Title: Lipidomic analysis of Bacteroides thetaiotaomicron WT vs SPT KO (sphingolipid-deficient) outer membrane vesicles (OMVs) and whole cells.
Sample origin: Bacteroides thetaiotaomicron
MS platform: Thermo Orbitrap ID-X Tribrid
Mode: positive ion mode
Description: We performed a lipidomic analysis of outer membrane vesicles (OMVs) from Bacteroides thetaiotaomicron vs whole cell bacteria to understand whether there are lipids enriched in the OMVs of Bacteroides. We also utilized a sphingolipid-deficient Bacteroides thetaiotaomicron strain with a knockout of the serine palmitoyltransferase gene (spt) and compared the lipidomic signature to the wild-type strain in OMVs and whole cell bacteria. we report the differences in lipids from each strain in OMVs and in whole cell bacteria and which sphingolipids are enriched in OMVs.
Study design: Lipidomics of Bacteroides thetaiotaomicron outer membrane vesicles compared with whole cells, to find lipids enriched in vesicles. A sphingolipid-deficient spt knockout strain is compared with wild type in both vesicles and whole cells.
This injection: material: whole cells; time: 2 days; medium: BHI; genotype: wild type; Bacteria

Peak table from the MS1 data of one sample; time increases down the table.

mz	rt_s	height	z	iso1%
426.879	473	6.7e4	-	-
420.912	473	5.9e4	-	-
296.921	473	1.7e5	-	-
457.272	473	1.3e5	1	31
270.921	473	1.1e5	-	-
468.867	473	1.1e5	-	-
386.864	473	9.8e4	-	-
570.473	473	9.3e4	-	-
302.938	473	7.7e4	-	-
454.851	473	6.7e4	-	-
587.428	473	6.3e4	-	-
364.908	473	6.1e4	-	-
428.852	473	5.8e4	-	-
392.881	473	5.8e4	-	-
635.431	473	5.4e4	-	-
455.313	473	2.6e5	1	29
338.909	473	1.4e5	-	-
452.870	473	1.3e5	-	-
256.906	473	8.3e4	-	-
578.409	473	7.6e4	1	39
346.908	473	7.5e4	-	-
482.882	473	6.6e4	-	-
442.868	473	6.1e4	-	-
474.884	473	5.6e4	-	-
372.907	473	5.2e4	-	-
440.894	474	5.2e4	-	-
454.867	474	1.0e5	-	-
324.893	474	9.5e4	-	-
246.944	474	6.6e4	-	-
332.892	475	1.3e5	-	-
853.461	475	9.2e4	1	52
318.876	475	7.9e4	-	-
533.294	475	6.7e4	-	-
653.318	475	6.2e4	-	-
234.950	475	5.9e4	-	-
838.544	475	5.7e4	1	33
650.508	475	5.6e4	-	-
717.486	475	3.6e5	1	38
723.503	475	2.7e5	1	39
597.395	475	2.3e5	1	36
622.538	475	1.6e5	1	38
847.444	475	1.3e5	1	55
617.492	475	1.2e5	1	31
698.512	475	1.2e5	2	75
999.729	475	1.0e5	1	64
802.463	475	5.8e4	1	52
539.523	475	5.7e4	-	-
785.473	475	3.5e5	1	34
763.491	475	2.6e5	1	41
777.507	475	1.6e5	1	38
317.215	475	1.3e5	-	-
799.489	475	9.6e4	-	-
1139.853	475	6.9e4	1	80
861.459	475	6.9e4	1	72
709.503	475	5.7e4	1	66
720.494	475	5.5e4	2	110
401.223	475	5.4e4	-	-
780.482	475	5.4e4	-	-
635.362	476	1.0e5	-	-
579.460	476	2.5e5	1	36
932.515	477	1.1e5	1	64
870.545	477	8.0e4	-	-
864.528	477	3.8e5	1	44
768.493	477	1.9e5	2	67
900.383	477	1.0e5	-	-
906.401	477	6.3e4	-	-
691.933	477	3.4e5	-	-
757.502	477	3.2e5	2	75
432.885	477	2.4e5	-	-
838.414	477	1.8e5	-	-
792.382	477	1.7e5	1	56
1363.382	477	1.6e5	-	-
1041.688	477	1.5e5	1	53
860.369	477	1.2e5	-	-
747.460	477	9.0e4	-	-
528.462	477	8.7e4	-	-
797.469	477	8.5e4	-	-
1079.135	477	8.4e4	2	127
922.339	477	7.5e4	-	-
1476.048	478	3.5e5	1	91
1332.915	478	3.4e5	1	96
1338.393	478	3.2e5	-	-
1344.407	478	2.5e5	1	49
824.398	478	2.4e5	1	49
1285.928	478	1.9e5	1	66
1058.141	478	1.6e5	-	-
1082.236	478	1.5e5	2	92
1418.462	478	1.4e5	-	-
1093.227	478	1.4e5	2	105
363.689	478	1.4e5	-	-
1355.433	478	1.2e5	-	-
1325.577	478	1.1e5	-	-
566.552	478	1.0e5	-	-
1056.146	478	1.0e5	-	-
1030.666	478	9.4e4	-	-
777.405	478	9.1e4	2	97
655.668	478	5.7e4	-	-
1349.384	478	3.2e5	1	65
1351.891	478	2.5e5	2	128
1349.886	478	2.5e5	2	84
1008.182	478	2.2e5	2	82
1345.443	478	2.1e5	-	-
705.963	478	2.0e5	2	93
538.520	478	1.8e5	-	-
1367.424	478	1.7e5	-	-
725.425	478	1.6e5	-	-
1374.907	478	1.5e5	2	144
1325.467	478	1.5e5	1	113
1353.428	478	1.4e5	-	-
1042.134	478	1.4e5	1	50
1358.944	478	1.3e5	-	-
1038.679	478	1.3e5	2	135
997.190	478	1.3e5	2	112
762.427	478	1.2e5	-	-
1378.360	478	1.2e5	-	-
386.691	478	1.1e5	-	-
732.434	478	8.0e4	-	-
275.164	478	6.2e4	-	-
892.384	478	5.2e4	-	-
1350.988	479	3.1e5	1	63
694.972	479	3.0e5	2	97
1359.875	479	3.0e5	2	98
1333.954	479	2.8e5	2	103
832.396	479	2.5e5	1	53
1019.706	479	2.5e5	2	132
1030.697	479	2.4e5	2	80
1013.157	479	2.2e5	2	110
1300.445	479	2.1e5	1	38
1336.457	479	2.1e5	2	105
1042.189	479	2.0e5	-	-
1363.917	479	1.9e5	1	83
1320.589	479	1.8e5	3	135
1017.670	479	1.7e5	-	-
1019.173	479	1.7e5	-	-
1109.087	479	1.6e5	-	-
1045.643	479	1.6e5	-	-
773.400	479	1.4e5	-	-
1347.448	479	1.4e5	2	105
759.418	479	1.3e5	-	-
763.418	479	1.2e5	2	85
886.368	479	1.2e5	-	-
723.949	479	1.1e5	2	61
702.954	479	1.0e5	-	-
986.701	479	9.6e4	-	-
1366.422	479	9.4e4	-	-
739.957	479	7.3e4	-	-
835.370	479	7.1e4	-	-
344.715	479	6.6e4	-	-
1061.150	479	6.0e4	2	164
496.421	479	5.9e4	-	-
1024.148	479	3.8e5	2	103
1355.933	479	2.8e5	1	49
678.543	479	2.4e5	-	-
1058.644	479	2.0e5	-	-
722.416	479	2.0e5	2	85
751.419	479	1.7e5	-	-
1310.933	479	1.7e5	2	186
1339.397	479	1.7e5	2	153
1189.930	479	1.5e5	1	77
740.402	479	1.3e5	2	58
628.526	479	1.2e5	-	-
1356.436	479	1.2e5	2	113
758.416	479	1.2e5	-	-
1353.892	479	9.1e4	1	124
1028.190	479	8.3e4	-	-
729.926	479	8.0e4	-	-
1076.128	479	7.4e4	2	140
1027.156	479	3.4e5	2	110
1348.883	479	2.5e5	-	-
688.925	479	1.9e5	-	-
710.419	479	1.7e5	-	-
1227.980	479	1.3e5	-	-
1059.144	479	1.3e5	-	-
1361.878	479	1.2e5	1	118
774.898	479	1.1e5	-	-
1023.662	479	1.0e5	-	-
1334.918	479	1.0e5	-	-
696.445	479	8.0e4	-	-
614.535	479	7.6e4	-	-
1260.968	480	1.9e5	1	79
1353.394	480	1.7e5	-	-
1325.931	480	1.3e5	-	-
725.927	480	1.2e5	-	-
1148.905	480	1.2e5	-	-
614.583	480	1.1e5	-	-
1090.187	480	8.7e4	-	-
1020.169	480	8.3e4	-	-
1170.886	480	2.1e5	1	79
1355.894	480	1.3e5	-	-
1403.931	480	1.1e5	-	-
1347.907	480	6.4e4	2	102
989.701	480	1.4e5	2	125
1078.696	480	1.3e5	2	121
1067.705	480	1.3e5	2	128
1011.683	480	1.0e5	2	134
1433.895	480	9.3e4	-	-
1392.440	480	7.3e4	-	-
1336.417	480	7.1e4	2	100
941.733	480	6.7e4	-	-
934.771	480	6.3e4	-	-
